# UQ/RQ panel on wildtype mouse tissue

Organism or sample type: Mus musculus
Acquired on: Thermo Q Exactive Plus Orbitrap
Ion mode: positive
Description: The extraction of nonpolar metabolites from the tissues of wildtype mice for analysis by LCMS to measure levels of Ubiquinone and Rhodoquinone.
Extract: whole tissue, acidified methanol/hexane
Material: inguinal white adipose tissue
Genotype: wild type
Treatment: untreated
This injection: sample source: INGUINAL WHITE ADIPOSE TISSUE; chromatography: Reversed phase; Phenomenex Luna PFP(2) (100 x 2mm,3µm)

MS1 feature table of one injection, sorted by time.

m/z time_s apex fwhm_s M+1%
661.5 389 1.2e4 15 -
714.7 389 9.3e3 6 -
686.4 389 3.7e4 9 -
943.7 389 3.3e4 18 -
636.6 389 2.1e4 9 -
757.5 389 1.5e4 4 -
643.4 389 1.2e4 4 -
738.5 389 1.0e4 23 -
639.6 390 4.6e4 10 -
615.6 390 3.9e4 22 51
632.6 390 2.2e4 86 -
859.7 390 2.1e4 18 -
659.5 390 1.8e4 10 -
624.6 390 1.5e4 13 -
683.6 390 1.4e4 4 -
773.6 391 1.7e4 11 -
781.6 391 1.4e4 34 -
816.7 391 1.1e4 3 -
646.8 391 1.0e4 15 -
662.7 391 9.6e3 14 -
730.7 391 8.9e3 5 -
694.6 391 3.3e4 6 -
926.8 391 2.8e4 13 -
771.6 391 1.5e4 4 -
958.7 391 1.2e4 17 -
804.6 391 1.1e4 13 -
601.5 392 3.3e4 5 -
757.6 392 1.6e4 6 -
829.6 392 1.4e4 21 -
843.7 393 1.7e4 4 -
643.5 393 1.6e4 6 -
625.5 393 1.5e4 8 -
675.5 393 1.4e4 18 -
771.6 393 1.2e4 6 -
656.5 393 1.2e4 11 -
960.7 393 1.2e4 15 -
981.8 393 1.0e4 10 -
860.8 394 4.6e4 3 -
862.7 394 1.6e4 7 -
824.6 394 1.0e4 54 -
